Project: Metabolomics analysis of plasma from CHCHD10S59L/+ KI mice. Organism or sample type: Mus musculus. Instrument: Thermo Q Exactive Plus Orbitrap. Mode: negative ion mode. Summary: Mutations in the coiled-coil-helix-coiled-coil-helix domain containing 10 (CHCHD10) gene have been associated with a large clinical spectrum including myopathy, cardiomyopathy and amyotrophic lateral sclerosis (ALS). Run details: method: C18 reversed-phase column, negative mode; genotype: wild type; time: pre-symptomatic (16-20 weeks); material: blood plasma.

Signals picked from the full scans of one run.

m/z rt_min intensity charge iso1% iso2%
375.965 0.79 2.7e5 - - -
407.933 0.79 2.6e5 - - -
199.070 0.79 2.4e5 - - -
799.791 0.79 2.4e5 - - -
240.010 0.79 2.4e5 - - -
747.779 0.79 2.3e5 - - -
459.926 0.79 2.2e5 - - -
475.921 0.79 2.2e5 - - -
611.803 0.79 2.1e5 - - -
534.920 0.79 1.9e5 - - -
699.856 0.79 1.8e5 - - -
559.883 0.79 1.8e5 - - -
459.854 0.79 1.8e5 - - -
339.946 0.79 1.8e5 - - -
307.998 0.79 1.7e5 - - -
391.939 0.79 1.7e5 - - -
423.907 0.79 1.7e5 - - -
618.882 0.79 1.6e5 - - -
595.902 0.79 1.6e5 - - -
215.007 0.79 1.6e5 - - -
686.869 0.79 1.5e5 - - -
513.865 0.79 1.5e5 - - -
375.139 0.79 1.5e5 - - -
359.991 0.79 1.5e5 - - -
670.896 0.79 1.4e5 - - -
649.840 0.79 1.3e5 - - -
497.892 0.79 1.3e5 - - -
532.922 0.79 8.8e5 - - -
600.910 0.79 8.0e5 1 12 25
259.983 0.79 6.8e5 - - -
199.033 0.79 6.4e5 - - -
500.974 0.79 6.4e5 - - -
584.936 0.79 6.2e5 1 12 24
275.956 0.79 6.2e5 - - -
563.881 0.79 5.6e5 - - -
647.843 0.79 4.0e5 - - -
417.012 0.79 3.8e5 - - -
395.958 0.79 3.4e5 - - -
631.869 0.79 3.3e5 - - -
568.962 0.79 3.0e5 - - -
679.793 0.79 2.6e5 - - -
700.845 0.79 2.5e5 - - -
573.898 0.79 2.2e5 - - -
527.914 0.79 2.1e5 - - -
557.924 0.79 2.0e5 - - -
581.852 0.79 1.9e5 - - -
804.871 0.79 1.8e5 - - -
382.971 0.79 1.8e5 - - -
307.152 0.79 1.8e5 - - -
391.959 0.79 1.7e5 - - -
657.860 0.79 1.7e5 1 46 -
140.011 0.79 1.6e5 - - -
783.818 0.79 1.5e5 - - -
329.087 0.79 1.5e5 - - -
485.000 0.79 1.4e5 - - -
327.970 0.80 8.0e5 - - -
443.880 0.80 6.6e5 - - -
579.855 0.80 5.9e5 - - -
292.059 0.80 5.3e5 - - -
337.988 0.80 4.8e5 1 22 -
595.828 0.80 4.5e5 - - -
254.026 0.80 4.3e5 - - -
405.975 0.80 3.9e5 - - -
322.014 0.80 3.9e5 - - -
548.895 0.80 3.8e5 - - -
527.841 0.80 3.3e5 - - -
286.103 0.80 3.2e5 - - -
313.114 0.80 3.1e5 - - -
396.947 0.80 2.9e5 - - -
312.985 0.80 2.8e5 - - -
505.911 0.80 2.5e5 1 39 -
444.008 0.80 2.2e5 - - -
361.916 0.80 1.9e5 - - -
473.963 0.80 1.9e5 - - -
589.872 0.80 1.8e5 - - -
527.969 0.80 1.7e5 - - -
376.020 0.80 1.6e5 - - -
595.957 0.80 1.6e5 - - -
665.815 0.80 1.6e5 - - -
465.062 0.80 1.6e5 - - -
360.047 0.80 1.5e5 - - -
725.847 0.80 1.5e5 - - -
550.894 0.80 1.3e5 - - -
495.893 0.80 6.8e5 - - -
421.949 0.80 3.5e5 - - -
353.962 0.80 3.3e5 - - -
375.892 0.80 2.7e5 - - -
286.979 0.80 2.6e5 - - -
489.937 0.80 2.6e5 - - -
429.903 0.80 2.6e5 - - -
437.923 0.80 2.2e5 - - -
403.938 0.80 2.0e5 - - -
422.953 0.80 1.8e5 - - -
345.941 0.80 1.6e5 - - -
459.982 0.80 1.6e5 - - -
641.886 0.80 1.5e5 - - -
419.913 0.80 1.3e5 - - -
302.076 0.80 1.3e5 - - -
308.033 0.81 3.0e5 - - -
319.977 0.81 2.8e5 - - -
270.000 0.81 2.7e5 - - -
265.048 0.81 2.7e5 - - -
214.033 0.81 2.6e5 - - -
335.951 0.81 2.1e5 - - -
445.877 0.81 1.8e5 - - -
387.965 0.81 1.7e5 - - -
209.966 0.81 1.7e5 - - -
480.908 0.81 1.6e5 - - -
597.827 0.81 1.2e5 - - -
392.985 0.81 1.9e5 - - -
258.050 0.81 1.7e5 - - -
175.999 0.81 1.7e5 - - -
377.011 0.81 1.5e5 - - -
471.926 0.81 1.3e5 - - -
259.092 0.81 1.3e5 - - -
309.024 0.81 9.0e5 - - -
242.075 0.81 6.2e5 - - -
168.027 0.81 5.8e5 - - -
236.015 0.81 5.2e5 - - -
271.004 0.81 4.0e5 - - -
441.936 0.81 2.2e5 - - -
326.038 0.81 1.5e5 - - -
291.931 0.81 1.4e5 - - -
184.001 0.81 1.3e5 - - -
359.120 0.82 6.2e5 - - -
373.949 0.82 5.1e5 - - -
389.923 0.82 4.9e5 - - -
349.999 0.82 4.4e5 - - -
79.956 0.82 3.6e5 - - -
457.911 0.82 3.3e5 - - -
473.884 0.82 2.8e5 - - -
266.037 0.82 2.7e5 - - -
365.973 0.82 2.6e5 - - -
337.909 0.82 2.6e5 - - -
300.082 0.82 2.1e5 - - -
228.064 0.82 2.1e5 - - -
501.948 0.82 2.1e5 - - -
525.898 0.82 1.9e5 - - -
392.973 0.82 1.9e5 - - -
218.010 0.82 1.9e5 - - -
417.986 0.82 1.8e5 - - -
400.945 0.82 1.8e5 - - -
406.025 0.82 1.5e5 - - -
468.932 0.82 1.5e5 - - -
609.860 0.82 1.4e5 - - -
289.074 0.82 1.3e5 - - -
444.985 0.82 1.3e5 - - -
321.935 0.82 8.5e5 - - -
214.023 0.82 8.4e5 - - -
253.948 0.82 7.7e5 - - -
289.988 0.82 5.4e5 - - -
232.026 0.82 4.2e5 - - -
83.013 0.82 4.0e5 - - -
338.038 0.82 3.1e5 - - -
405.897 0.82 3.0e5 - - -
418.038 0.82 2.9e5 - - -
293.037 0.82 2.7e5 - - -
370.022 0.82 2.7e5 - - -
282.011 0.82 2.4e5 - - -
376.998 0.82 2.1e5 - - -
541.872 0.82 2.1e5 - - -
334.025 0.82 2.1e5 - - -
357.975 0.82 2.0e5 - - -
309.011 0.82 1.9e5 - - -
334.055 0.82 1.8e5 - - -
281.022 0.82 1.7e5 - - -
449.935 0.82 1.6e5 - - -
308.042 0.82 1.3e5 - - -
241.023 0.83 8.5e5 - - -
268.104 0.83 4.0e5 - - -
285.082 0.83 3.6e5 - - -
277.059 0.83 3.3e5 - - -
263.039 0.83 3.2e5 - - -
73.028 0.83 3.1e5 - - -
74.023 0.83 3.0e5 - - -
227.077 0.83 2.9e5 - - -
433.961 0.83 2.7e5 - - -
115.039 0.83 2.5e5 - - -
354.048 0.83 2.4e5 - - -
112.015 0.83 2.2e5 - - -
322.914 0.83 1.6e5 - - -
168.042 0.83 1.6e5 - - -
97.028 0.83 1.5e5 - - -
125.023 0.83 8.4e5 - - -
200.017 0.83 8.1e5 - - -
412.032 0.83 7.9e5 - - -
95.013 0.83 7.9e5 - - -
211.082 0.83 6.5e5 - - -
279.027 0.83 4.5e5 - - -
338.888 0.83 4.2e5 - - -
58.005 0.83 3.6e5 - - -
242.080 0.83 3.3e5 - - -
126.011 0.83 3.1e5 - - -
316.983 0.83 2.9e5 - - -
327.928 0.83 2.7e5 - - -
323.038 0.83 2.6e5 - - -
301.009 0.83 2.6e5 - - -
331.014 0.83 2.4e5 - - -
395.888 0.83 2.4e5 - - -
205.052 0.83 2.2e5 - - -
